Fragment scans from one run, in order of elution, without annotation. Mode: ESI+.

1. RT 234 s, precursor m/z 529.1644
Ion m/z	Abund
53.9341	36
57.0706	39
74.0971	999
132.0986	44
142.8159	47
218.2232	114
218.2492	152
303.3407	57
508.5141	42
515.1539	46

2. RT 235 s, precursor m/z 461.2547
Ion m/z	Abund
57.0707	117
74.0971	999
132.0553	193
134.0526	48
303.3372	100
332.8732	37

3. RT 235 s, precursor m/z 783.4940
Ion m/z	Abund
74.0970	953
107.9308	34
147.1859	157
183.1624	999
185.1593	165
219.9747	34
292.2273	115
294.2274	48
401.2939	115
403.2913	113
783.4946	44

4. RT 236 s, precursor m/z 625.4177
Ion m/z	Abund
74.0971	999
75.1003	35
147.1857	114
183.1624	271
185.1595	391

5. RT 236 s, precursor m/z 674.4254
Ion m/z	Abund
57.0339	56
74.0971	999
147.1857	116
183.1624	814
185.1596	166
225.1009	45
292.2271	39

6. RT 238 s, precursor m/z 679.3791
Ion m/z	Abund
74.0971	642
96.0787	81
132.0553	999
134.0522	238
147.1853	57
183.1624	224
185.1595	73
205.1445	159
241.1207	127
243.1173	95
350.1860	58
352.1815	79

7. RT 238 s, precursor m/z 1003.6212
Ion m/z	Abund
74.0971	705
99.1364	33
147.1858	160
183.1625	999
185.1594	316
263.1915	32
292.2281	52
294.2240	50
303.3389	77
398.9687	36
401.2944	307
403.2928	317
405.2910	65

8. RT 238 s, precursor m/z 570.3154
Ion m/z	Abund
74.0971	765
96.0786	71
132.0553	999
134.0525	212
183.1620	106
205.1439	138
241.1199	52
243.1189	52
452.4341	38
535.5696	35

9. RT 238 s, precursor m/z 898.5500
Ion m/z	Abund
74.0971	999
75.1005	45
132.0549	75
147.1855	204
183.1625	781
184.1660	74
185.1594	746
252.2298	60
294.2254	69
402.6590	68
403.2903	186
405.2869	235
449.8161	54
548.9371	51

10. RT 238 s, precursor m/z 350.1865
Ion m/z	Abund
74.0971	999
96.0788	121
130.8773	54
132.0551	632
139.9135	70
203.9791	56

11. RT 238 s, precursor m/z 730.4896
Ion m/z	Abund
74.0971	999
147.1857	142
183.1624	900
185.1594	185
292.2283	49

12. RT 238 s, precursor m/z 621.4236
Ion m/z	Abund
74.0971	999
147.1858	93
183.1624	518
185.1594	127

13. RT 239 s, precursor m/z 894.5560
Ion m/z	Abund
74.0971	849
147.1857	180
183.1625	999
185.1595	321
292.2289	73
294.2250	50
401.2949	163
403.2913	207
405.2874	38

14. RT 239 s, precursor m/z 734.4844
Ion m/z	Abund
74.0971	999
75.1005	31
147.1858	129
183.1625	502
185.1595	485
294.2244	34

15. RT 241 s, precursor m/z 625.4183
Ion m/z	Abund
74.0971	999
147.1856	99
183.1625	238
185.1595	332
219.1018	49

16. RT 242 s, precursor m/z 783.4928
Ion m/z	Abund
74.0971	982
147.1860	145
183.1625	999
185.1591	179
292.2265	65
401.2935	99
403.2910	65
646.7345	35
760.7860	31

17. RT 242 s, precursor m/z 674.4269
Ion m/z	Abund
74.0971	999
147.1857	116
183.1625	858
185.1596	164
220.8993	34
292.2268	31

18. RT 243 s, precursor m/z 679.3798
Ion m/z	Abund
74.0971	660
96.0790	110
132.0553	999
134.0524	214
147.1853	55
183.1625	254
185.1591	88
205.1443	200
218.8277	108
241.1201	144
243.1174	77
303.3303	35
350.1852	101
352.1832	85

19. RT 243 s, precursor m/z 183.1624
Ion m/z	Abund
56.9430	81
57.0706	84
70.0658	40
72.9378	279
74.0971	999
90.9482	121
102.9487	32
113.9640	599
127.1235	35
131.9744	373
138.1277	41
141.9587	98
148.9771	54
154.9901	35
155.1181	63
155.9747	70
159.9693	207
177.9562	38

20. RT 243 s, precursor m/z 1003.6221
Ion m/z	Abund
74.0971	574
147.1860	125
183.1625	999
184.1659	31
185.1595	278
292.2281	58
294.2263	36
401.2943	261
403.2908	300
405.2888	69

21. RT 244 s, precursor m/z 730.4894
Ion m/z	Abund
74.0971	999
147.1857	142
183.1624	875
185.1595	181
292.2286	43

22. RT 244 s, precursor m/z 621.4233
Ion m/z	Abund
74.0971	999
147.1858	93
183.1625	512
185.1594	124
621.4180	41

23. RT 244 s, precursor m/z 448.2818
Ion m/z	Abund
51.9190	54
57.0706	105
69.9892	64
74.0970	999
303.3400	148

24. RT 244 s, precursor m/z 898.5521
Ion m/z	Abund
74.0971	999
94.9299	42
101.8853	42
147.1858	205
156.9998	40
158.0495	45
183.1624	842
184.1668	51
185.1595	646
205.1964	55
294.2245	118
303.3415	123
403.2919	228
405.2879	228
505.7159	49

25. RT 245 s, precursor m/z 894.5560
Ion m/z	Abund
74.0971	852
147.1857	195
183.1625	999
184.1658	36
185.1595	333
292.2286	60
294.2251	55
401.2947	140
403.2922	223
405.2891	39

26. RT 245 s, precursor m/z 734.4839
Ion m/z	Abund
74.0971	999
147.1857	131
183.1624	517
184.1660	33
185.1594	480
217.9354	35
294.2244	31

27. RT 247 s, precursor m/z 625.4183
Ion m/z	Abund
74.0971	999
75.1001	32
147.1854	109
183.1625	244
185.1594	358
217.9866	73

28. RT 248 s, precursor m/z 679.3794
Ion m/z	Abund
74.0971	681
96.0787	84
132.0553	999
134.0524	224
147.1853	66
183.1624	209
185.1590	64
205.1445	168
207.1415	37
218.8446	82
241.1202	128
243.1177	60
350.1842	60
352.1823	75

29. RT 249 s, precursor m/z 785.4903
Ion m/z	Abund
74.0971	999
147.1854	115
183.1625	861
185.1597	330
292.2265	64
294.2228	58
401.2957	60
403.2902	116
405.2878	54

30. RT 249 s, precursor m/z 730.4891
Ion m/z	Abund
74.0971	999
147.1858	132
183.1625	845
185.1595	164
292.2286	41

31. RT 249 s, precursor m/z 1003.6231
Ion m/z	Abund
74.0971	624
147.1855	149
183.1624	999
185.1593	285
218.1377	158
292.2294	59
294.2248	40
303.3130	36
401.2959	189
403.2922	313
405.2893	43

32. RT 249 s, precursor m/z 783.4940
Ion m/z	Abund
64.9572	30
74.0971	770
147.1856	124
183.1624	999
185.1597	167
292.2274	67
303.3414	47
401.2939	89
403.2921	72

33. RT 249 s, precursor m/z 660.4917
Ion m/z	Abund
57.0344	104
59.0499	999
62.0921	58
65.0611	65
68.0630	63
70.9767	54
74.0971	62
117.0915	266
119.8373	54
303.3223	62
504.1630	59

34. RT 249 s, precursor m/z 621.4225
Ion m/z	Abund
74.0971	999
147.1858	102
183.1624	535
185.1594	127
621.4186	454

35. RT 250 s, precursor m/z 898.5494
Ion m/z	Abund
63.9726	47
71.0345	53
74.0971	999
105.1374	51
139.8195	64
147.1854	141
183.1627	700
184.1660	110
185.1596	761
303.3391	101
315.9295	57
403.2895	197
405.2870	188

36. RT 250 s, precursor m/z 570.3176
Ion m/z	Abund
74.0971	727
96.0788	130
132.0553	999
134.0524	217
183.1626	107
205.1445	90
241.1207	45
303.3286	49
543.6598	32

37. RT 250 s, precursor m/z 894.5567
Ion m/z	Abund
74.0971	802
147.1859	172
183.1626	999
185.1596	327
292.2286	64
294.2254	40
401.2944	134
403.2914	220
405.2892	38

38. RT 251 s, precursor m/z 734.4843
Ion m/z	Abund
74.0971	999
147.1857	129
183.1624	546
185.1594	499
294.2248	32

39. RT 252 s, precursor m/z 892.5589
Ion m/z	Abund
74.0970	696
147.1856	140
183.1623	999
185.1591	126
292.2281	83
401.2939	225
403.2906	129

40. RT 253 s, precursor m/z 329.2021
Ion m/z	Abund
71.0249	8
83.0855	10
98.9847	13
126.0382	11
208.1118	31
212.1068	58
228.1266	14
242.1748	10
283.1800	114
308.3195	10
313.1712	34
329.2017	999

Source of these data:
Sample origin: Bacillus subtilis
Treatment: untreated control
Project: ChemProp2-Xenobiotic Metabolism
